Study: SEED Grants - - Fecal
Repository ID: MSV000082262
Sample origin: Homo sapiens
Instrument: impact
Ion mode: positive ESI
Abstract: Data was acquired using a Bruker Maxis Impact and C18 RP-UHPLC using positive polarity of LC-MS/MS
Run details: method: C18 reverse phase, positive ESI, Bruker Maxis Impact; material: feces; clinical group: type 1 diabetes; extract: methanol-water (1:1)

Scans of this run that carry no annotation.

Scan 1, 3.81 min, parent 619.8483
87.041 14
89.056 63
95.045 7
99.040 6
111.040 13
113.055 7
131.065 8
133.081 100
134.085 7
137.055 11
151.091 5
155.065 18
175.090 8
177.106 37
195.116 11
199.089 12
217.097 6
221.130 5
239.141 12
243.114 11
261.121 10
283.165 10
287.138 12
305.146 10
327.189 7
331.164 9
349.170 12
371.215 5
375.188 7
393.195 13
419.213 5
437.220 15
481.245 10
525.270 5
539.986 6
618.292 6

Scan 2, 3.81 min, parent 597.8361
87.041 18
89.056 70
90.059 4
95.045 5
99.040 4
111.040 12
113.055 7
131.065 8
133.081 100
134.084 7
137.054 9
151.091 6
155.064 14
157.081 4
175.090 7
177.105 35
195.115 10
199.089 8
217.097 7
221.129 5
239.140 12
243.113 8
261.122 9
283.165 9
287.137 9
305.145 11
327.188 7
331.162 7
349.171 13
371.214 6
375.188 6
393.196 17
415.240 5
437.220 19
481.246 15
525.268 8

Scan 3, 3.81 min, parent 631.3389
87.041 15
89.056 60
95.046 6
99.040 5
111.040 11
113.055 6
131.065 8
133.081 100
134.084 8
137.054 9
151.091 5
155.065 15
175.090 8
177.105 36
195.115 10
199.089 11
217.097 9
221.130 6
239.140 12
243.114 12
261.121 13
283.165 10
287.138 12
305.146 14
327.189 7
331.163 9
349.171 15
371.215 5
375.188 7
393.195 18
419.212 5
437.220 22
481.245 18
525.270 10
608.296 8
609.290 5

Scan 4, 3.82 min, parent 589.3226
87.040 22
89.056 75
95.045 5
99.040 6
111.039 13
113.055 7
131.065 7
133.081 100
134.084 8
137.055 10
151.091 5
155.065 15
175.089 8
177.106 37
180.095 9
181.042 5
195.115 9
199.089 6
221.129 5
239.139 6
243.114 10
261.121 6
283.165 5
287.139 9
305.146 9
331.162 5
349.170 10
393.195 13
419.210 5
437.220 14
481.246 15
525.269 7
569.295 6
586.284 52
586.784 36
587.286 16

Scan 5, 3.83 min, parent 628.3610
87.041 16
89.056 63
95.045 5
99.040 5
111.040 11
113.055 7
131.065 8
133.081 100
134.084 7
137.054 8
155.064 14
175.090 7
177.106 38
195.116 10
199.089 9
217.097 7
221.130 7
239.140 12
243.114 11
261.121 12
283.165 11
287.138 12
305.146 14
327.190 8
331.163 9
349.171 15
371.215 6
375.188 7
393.196 20
415.239 6
419.212 6
437.220 24
481.245 22
525.270 12
569.294 5
608.297 6

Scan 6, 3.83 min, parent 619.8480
87.041 16
89.056 63
95.045 5
99.040 5
111.039 11
113.055 6
131.065 9
133.081 100
134.084 7
137.055 8
151.091 5
155.064 15
157.081 5
175.090 6
177.106 35
195.115 11
199.089 8
217.098 6
221.130 6
239.140 11
243.114 9
261.121 9
283.165 11
287.139 10
305.146 11
327.190 8
331.163 8
349.170 12
371.215 6
375.188 7
393.195 16
415.240 5
437.221 16
481.245 14
525.269 8
539.986 7

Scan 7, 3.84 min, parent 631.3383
87.041 16
89.056 62
95.045 5
99.040 5
111.040 11
113.055 6
131.065 8
133.081 100
134.084 7
137.055 8
155.065 14
175.090 8
177.106 38
195.116 9
199.089 9
217.097 7
221.130 7
239.140 11
243.114 11
261.121 11
283.165 9
287.138 11
305.146 12
327.189 7
331.163 8
349.171 14
371.215 6
375.188 7
393.196 19
419.212 5
437.220 22
438.224 5
481.245 20
525.270 13
569.294 6
608.297 6

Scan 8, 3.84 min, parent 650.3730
87.041 13
89.056 58
95.046 6
99.040 5
111.039 10
113.055 6
131.065 8
133.081 100
134.084 7
137.055 9
155.065 14
175.090 8
177.106 41
195.116 9
199.089 11
217.097 7
221.130 7
239.140 11
243.113 12
261.122 11
283.165 11
287.139 13
305.146 13
327.190 8
331.163 10
349.171 14
371.214 6
375.188 9
393.196 16
415.240 5
419.212 6
437.220 20
481.245 17
525.269 11
569.295 4
630.308 5

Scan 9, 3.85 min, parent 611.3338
87.041 19
89.056 75
95.045 7
111.040 14
113.056 7
131.065 9
133.080 100
134.085 9
137.054 8
155.065 16
175.090 6
177.105 34
180.096 6
195.115 8
199.088 7
239.140 8
243.113 9
261.122 5
283.164 7
287.139 8
305.145 7
327.191 6
331.162 7
345.169 14
349.171 8
393.195 11
430.317 8
437.220 14
470.247 18
481.245 15
486.242 32
487.245 11
525.267 10
608.295 53
608.797 34
609.298 20

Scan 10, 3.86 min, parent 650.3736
87.041 15
89.056 61
95.045 6
99.040 5
111.040 9
113.055 6
131.065 8
133.081 100
134.084 8
137.054 9
155.064 14
175.090 8
177.106 38
195.115 9
199.089 11
217.097 7
221.130 7
239.140 11
243.114 10
261.122 11
283.165 10
287.138 12
305.146 13
327.190 7
331.163 9
349.171 14
371.215 6
375.188 8
393.195 17
415.239 5
419.212 5
437.220 21
481.245 20
525.270 13
569.294 6
630.309 5

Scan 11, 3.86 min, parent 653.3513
87.041 14
89.056 58
95.045 5
99.040 5
111.040 10
113.055 6
131.065 8
133.081 100
134.084 8
137.054 9
155.065 14
175.090 7
177.106 38
195.116 9
199.089 9
217.097 6
221.130 7
239.140 11
243.114 11
261.122 10
283.165 10
287.139 11
305.146 13
327.190 7
331.163 9
349.171 14
371.215 5
375.188 7
393.196 16
419.213 5
437.220 22
438.225 5
481.245 21
525.269 14
569.294 6
630.309 6

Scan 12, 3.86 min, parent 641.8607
87.041 15
89.056 64
95.046 5
99.040 5
111.039 10
113.055 7
131.065 8
133.081 100
134.084 7
137.055 9
151.091 4
155.064 14
175.090 7
177.106 37
178.109 4
195.116 9
199.089 9
217.097 5
221.130 6
239.141 11
243.114 9
261.122 9
283.165 11
287.139 10
305.146 10
327.190 8
331.164 8
349.171 11
371.215 6
375.188 7
393.195 13
415.239 5
419.213 5
437.220 15
481.245 13
525.269 8

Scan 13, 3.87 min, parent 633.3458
87.041 16
89.056 69
95.045 5
99.041 4
111.040 11
113.056 7
131.065 8
133.081 100
134.084 9
137.055 10
155.065 15
175.090 7
177.106 36
195.116 7
199.089 8
221.130 5
239.141 8
243.114 8
261.122 6
283.165 6
287.139 9
305.146 7
327.190 5
331.163 8
349.170 9
375.187 5
393.196 12
419.212 5
437.220 16
481.245 15
525.270 11
569.292 5
630.309 65
630.810 42
631.312 18
631.813 5

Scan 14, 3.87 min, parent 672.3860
87.041 13
89.056 55
95.045 5
99.040 5
111.040 10
113.055 6
131.065 8
133.081 100
134.084 7
137.055 8
155.064 14
175.090 8
177.106 40
195.116 8
199.089 11
217.097 6
221.130 8
239.140 10
243.114 11
261.122 11
283.165 11
287.138 13
305.146 12
327.189 8
331.163 11
349.171 14
371.214 6
375.188 9
393.195 14
419.212 6
437.220 19
463.236 5
481.245 18
525.270 12
569.293 6
670.383 7

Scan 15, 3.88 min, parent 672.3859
87.041 14
89.056 58
95.045 6
99.040 5
111.040 9
113.055 6
131.065 8
133.081 100
134.084 7
137.054 8
155.064 14
175.090 7
177.106 39
195.115 8
199.089 10
217.097 6
221.130 7
239.140 10
243.114 10
261.121 10
283.165 10
287.139 12
305.146 12
327.190 8
331.163 10
349.171 13
371.215 5
375.188 8
393.196 15
415.239 5
419.212 6
437.220 19
463.237 4
481.245 19
525.269 13
569.293 6

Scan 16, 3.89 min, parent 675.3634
87.041 14
89.056 60
95.045 5
99.040 5
111.040 9
113.055 6
131.065 8
133.081 100
134.084 8
137.054 8
155.064 13
175.090 8
177.106 40
195.116 8
199.089 9
217.097 6
221.130 7
239.140 11
243.114 10
261.122 10
283.165 10
287.138 11
305.146 13
327.190 7
331.164 9
349.170 13
371.214 5
375.188 7
393.195 15
415.238 5
419.212 6
437.220 20
481.245 19
525.270 15
569.294 7
652.321 5

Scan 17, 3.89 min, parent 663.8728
87.041 14
89.056 60
95.045 6
99.040 4
111.040 8
113.055 7
131.065 8
133.081 100
134.084 8
137.054 8
155.064 14
175.090 7
177.106 39
195.116 9
199.089 10
217.097 5
221.130 7
239.140 11
243.114 11
261.122 8
283.165 11
287.138 10
305.147 10
327.190 8
331.163 9
349.171 11
371.214 5
375.188 7
393.195 12
415.240 4
419.213 6
437.221 15
481.245 13
525.270 8
569.294 4
662.321 6

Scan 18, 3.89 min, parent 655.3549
87.041 17
89.056 66
111.040 11
113.055 7
131.065 8
133.081 100
134.084 8
137.054 9
155.065 13
175.090 7
177.106 35
195.115 6
199.089 8
217.098 6
221.131 6
239.140 6
243.114 9
261.122 9
283.165 6
287.139 9
305.146 12
331.163 7
349.171 12
375.188 6
393.195 15
419.212 5
437.220 23
481.246 24
482.248 5
525.270 18
526.273 5
569.295 9
652.322 86
652.823 55
653.323 28
653.826 9

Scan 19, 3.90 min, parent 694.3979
87.041 12
89.056 52
95.046 4
99.040 4
111.040 8
113.055 5
131.065 9
133.081 100
134.084 7
137.055 7
155.065 12
175.090 8
177.106 40
195.115 7
199.089 9
217.097 6
221.130 8
239.140 11
243.114 9
261.121 9
283.165 10
287.139 12
305.147 12
327.189 8
331.163 9
349.171 12
371.215 7
375.189 8
393.196 14
415.240 5
419.213 7
437.221 16
463.237 5
481.245 17
525.270 14
569.295 7

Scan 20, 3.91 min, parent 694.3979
87.041 13
89.056 56
95.045 6
99.040 4
111.040 8
113.055 6
131.065 8
133.081 100
134.084 7
137.054 8
155.064 13
175.090 8
177.105 39
195.116 7
199.089 9
217.097 5
221.130 8
239.140 10
243.114 9
261.122 9
283.165 10
287.138 11
305.146 11
327.190 7
331.163 10
349.171 13
371.214 6
375.187 8
393.195 14
415.239 5
419.211 6
437.220 17
463.237 5
481.245 18
525.269 14
569.294 7

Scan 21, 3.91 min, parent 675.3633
87.041 14
89.056 55
95.045 4
111.039 8
113.055 6
131.065 9
133.081 100
134.084 8
137.054 7
155.065 11
175.090 7
177.106 41
195.115 8
199.089 7
217.097 5
221.130 7
239.140 10
243.114 9
261.122 8
283.165 10
287.139 10
305.146 10
327.190 8
331.163 8
349.171 11
371.214 6
375.188 7
393.195 13
415.239 6
419.212 6
437.220 17
459.263 4
481.245 20
482.248 4
525.270 15
569.294 9

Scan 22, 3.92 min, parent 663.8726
87.041 14
89.056 60
111.040 8
113.055 6
131.065 9
133.081 100
134.084 7
137.055 8
155.065 12
157.080 4
175.090 7
177.105 38
195.115 8
199.089 7
221.129 6
239.140 12
243.114 8
261.121 7
283.165 9
287.139 9
305.146 8
321.170 6
327.190 8
331.163 7
343.151 46
344.153 10
349.171 9
371.214 6
375.186 5
393.195 12
415.240 5
419.212 4
437.220 15
481.244 15
525.269 11
569.295 5

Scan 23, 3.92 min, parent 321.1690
83.083 14
84.085 1
108.076 68
109.080 5
122.091 3
126.086 33
127.088 2
132.076 1
134.055 1
134.091 5
136.070 72
137.074 6
148.070 3
150.086 100
151.089 8
166.079 2
168.095 74
169.099 6
178.080 38
179.083 3
194.074 2
196.090 26
197.093 3
233.156 9
234.160 1
261.149 8
262.151 1
275.165 7
276.167 1
285.149 2
293.175 2
303.160 3

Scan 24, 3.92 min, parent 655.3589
87.041 22
89.056 70
95.045 5
111.040 9
113.056 6
131.065 8
133.081 100
134.084 9
137.054 10
155.064 14
168.096 8
175.090 7
177.105 39
180.096 10
195.116 6
221.129 6
239.139 6
243.115 6
261.122 5
283.164 5
287.138 6
303.158 11
305.147 7
321.169 28
322.173 5
327.191 5
331.163 5
349.171 9
393.196 13
437.221 15
481.243 16
525.269 15
569.294 8
652.321 48
652.822 31
653.323 17

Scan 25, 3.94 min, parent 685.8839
87.040 15
89.056 58
99.040 4
111.040 7
113.055 6
131.065 7
133.081 100
134.084 7
137.054 7
155.064 11
175.089 7
177.105 40
195.115 8
199.088 7
217.097 4
221.130 7
239.140 10
243.114 7
261.120 7
283.164 10
287.137 8
305.145 8
327.189 8
331.162 6
349.170 10
371.213 7
375.187 6
393.194 10
415.237 5
419.210 5
437.219 14
459.263 4
481.244 15
525.268 10
569.293 5
684.332 5

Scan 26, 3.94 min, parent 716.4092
87.041 12
89.056 52
95.045 4
111.039 7
113.055 6
131.065 8
133.080 100
134.084 7
137.054 8
155.064 12
175.090 8
177.105 42
195.115 6
199.088 9
217.097 5
221.130 8
239.140 10
243.114 9
261.121 7
283.164 10
287.138 11
305.146 10
327.189 8
331.162 9
349.170 11
371.213 6
375.187 8
393.195 13
415.237 5
419.211 7
437.220 15
459.263 4
463.236 5
481.244 16
525.269 14
569.293 8

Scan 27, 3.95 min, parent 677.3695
87.041 17
89.056 67
95.045 5
99.040 5
111.039 9
113.054 7
131.065 8
133.081 100
134.084 7
137.055 11
155.064 12
175.090 7
177.105 37
178.108 5
195.115 6
199.089 7
221.130 7
239.140 6
243.113 6
283.165 5
287.137 8
305.145 6
327.190 5
331.163 6
349.170 7
375.186 5
393.195 11
437.219 14
481.245 15
525.268 17
569.293 10
613.319 6
674.333 46
674.834 30
675.334 14
675.834 5

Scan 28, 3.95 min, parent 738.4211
87.041 11
89.056 51
95.045 4
111.039 6
131.065 8
133.081 100
134.084 7
137.054 7
155.064 11
175.089 8
177.105 44
195.115 6
199.088 6
221.130 9
239.140 9
243.113 8
261.121 6
283.164 10
287.138 9
305.146 10
327.189 10
331.163 9
349.170 12
371.214 8
375.187 8
393.195 13
415.239 6
419.212 8
437.219 16
459.262 5
463.236 6
481.244 16
507.260 5
525.268 17
569.294 11
613.318 5

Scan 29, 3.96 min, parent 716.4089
87.040 13
89.056 58
95.045 4
111.039 7
113.055 6
131.065 9
133.080 100
134.084 8
137.054 7
155.064 10
175.090 7
177.105 42
195.115 7
199.088 7
221.130 8
239.140 10
243.113 8
261.121 7
283.164 10
287.138 10
305.145 10
327.189 9
331.162 8
349.170 11
371.214 7
375.187 7
393.195 13
415.238 5
419.211 6
437.219 16
459.262 4
463.236 5
481.243 18
525.268 16
569.293 10
613.317 5

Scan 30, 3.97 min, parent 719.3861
87.041 13
89.056 53
95.045 4
111.039 6
113.055 5
131.065 8
133.080 100
134.084 8
137.054 7
155.064 11
175.089 8
177.105 42
195.115 6
199.088 7
221.130 8
239.140 9
243.113 8
261.121 7
283.164 10
287.138 9
305.146 9
327.189 9
331.163 8
349.170 11
371.213 6
375.187 7
393.195 12
415.237 5
419.212 6
437.220 15
459.262 5
463.236 5
481.244 18
525.269 15
569.292 10
613.318 5

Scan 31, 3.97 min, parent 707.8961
87.040 13
89.056 59
95.045 4
111.039 8
113.055 6
131.065 8
133.081 100
134.084 9
137.054 8
155.064 11
157.080 4
175.090 7
177.105 44
195.115 7
199.088 7
221.130 8
239.139 10
243.114 7
261.121 6
283.165 11
287.138 8
305.145 7
327.189 9
331.163 8
349.171 8
371.213 7
375.188 6
393.195 10
415.239 6
419.212 6
437.220 12
459.263 4
481.244 13
525.269 10
569.294 6
706.344 6

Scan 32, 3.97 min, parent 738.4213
87.041 11
89.056 50
95.045 4
111.040 7
113.055 5
131.065 7
133.081 100
134.084 8
137.054 7
155.064 10
175.090 8
177.105 43
195.115 6
199.089 8
221.130 8
239.140 9
243.113 8
261.121 7
283.164 10
287.138 10
305.146 8
327.189 8
331.163 9
349.170 10
371.214 7
375.187 8
393.195 11
415.237 5
419.212 6
437.219 13
459.263 4
463.236 5
481.244 14
525.269 13
569.294 8
613.318 5

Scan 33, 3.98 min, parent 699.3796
87.040 16
89.056 61
111.039 8
113.055 6
131.065 9
133.081 100
134.084 9
137.055 8
155.064 10
175.089 6
177.105 39
195.116 6
199.089 6
221.130 8
239.138 6
243.113 6
261.122 5
283.164 7
287.137 8
305.147 9
327.188 5
331.163 8
349.170 9
375.189 5
393.194 11
419.212 5
437.221 14
463.235 5
481.244 18
525.269 17
569.293 13
613.318 7
696.345 49
696.846 36
697.347 18
697.852 5

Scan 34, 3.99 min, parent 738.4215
87.040 13
89.056 55
95.045 4
111.039 6
113.055 5
131.065 8
133.080 100
134.084 7
137.054 7
155.064 10
175.090 8
177.105 41
178.109 4
195.115 6
199.088 7
221.130 8
239.140 9
243.113 8
261.121 5
283.164 10
287.138 9
305.145 9
327.189 8
331.163 9
349.170 10
371.214 6
375.187 7
393.195 11
415.237 5
419.211 6
437.220 14
463.236 5
481.244 16
525.268 15
569.293 10
613.317 5

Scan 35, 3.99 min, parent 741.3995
87.041 12
89.056 50
111.039 6
113.055 6
131.065 8
133.080 100
134.084 8
137.054 6
155.064 9
175.089 8
177.105 42
178.109 4
195.115 6
199.089 7
221.130 9
239.140 8
243.113 7
261.121 5
283.164 10
287.138 9
305.146 8
327.189 9
331.162 8
349.170 9
371.214 7
375.187 7
393.194 10
415.237 6
419.211 6
437.219 13
459.263 5
463.236 5
481.244 16
525.269 14
569.293 10
613.317 6

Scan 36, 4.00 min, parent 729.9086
87.041 13
89.056 55
111.039 6
113.055 6
131.065 8
133.080 100
134.084 8
137.054 9
155.064 9
175.089 8
177.105 42
178.108 4
195.115 6
199.088 6
221.130 8
239.139 8
243.113 6
261.121 4
283.165 10
287.138 9
305.146 7
327.189 8
331.162 7
349.170 7
371.213 7
375.186 6
393.194 9
415.239 4
419.213 5
437.219 10
459.262 4
463.236 4
481.244 11
525.268 11
569.295 6
728.355 8

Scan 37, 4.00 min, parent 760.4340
87.040 11
89.056 49
111.040 6
113.055 5
131.065 8
133.080 100
134.084 7
137.054 7
155.064 10
175.089 8
177.105 44
178.109 5
195.115 5
199.088 7
221.130 10
239.140 9
243.113 7
261.121 6
283.164 10
287.138 9
305.146 7
327.189 9
331.162 9
349.169 9
371.214 7
375.187 8
393.195 10
415.237 5
419.211 7
437.219 12
459.262 4
463.236 5
481.244 14
525.268 13
569.293 9
613.318 5

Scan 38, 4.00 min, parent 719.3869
87.041 15
89.056 58
111.039 6
113.055 5
131.065 8
133.080 100
134.084 8
137.054 7
155.064 8
175.090 7
177.105 37
178.108 4
195.115 5
199.089 5
221.130 8
239.140 7
243.113 5
283.164 8
287.137 7
305.148 4
327.189 6
331.163 6
349.170 5
371.214 6
375.186 5
393.195 7
415.239 5
419.211 4
437.218 8
459.262 4
463.237 4
481.245 11
525.269 11
569.293 8
599.285 5
613.318 5

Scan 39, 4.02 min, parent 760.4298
87.040 12
89.056 53
111.039 6
113.055 5
131.064 8
133.080 100
134.083 7
137.053 7
155.063 9
175.089 7
177.104 42
178.108 4
195.114 5
199.088 6
221.128 9
239.139 7
243.112 7
261.120 5
283.163 9
287.136 8
305.144 7
327.188 8
331.161 8
349.168 9
371.212 7
375.185 7
393.193 10
415.236 5
419.209 6
437.217 12
459.261 4
463.233 5
481.242 14
525.266 14
569.291 10
613.314 6

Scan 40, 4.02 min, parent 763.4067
87.040 12
89.056 50
111.039 6
113.054 5
131.064 8
133.080 100
134.083 8
137.053 6
155.063 9
175.089 8
177.104 44
178.108 4
195.114 6
199.088 6
221.129 9
239.139 8
243.112 7
261.119 5
283.163 10
287.137 9
305.144 7
327.187 9
331.160 8
349.169 9
371.212 7
375.185 7
393.193 10
415.236 5
419.210 6
437.217 11
459.260 4
463.234 5
481.242 14
525.265 13
569.290 10
613.314 7
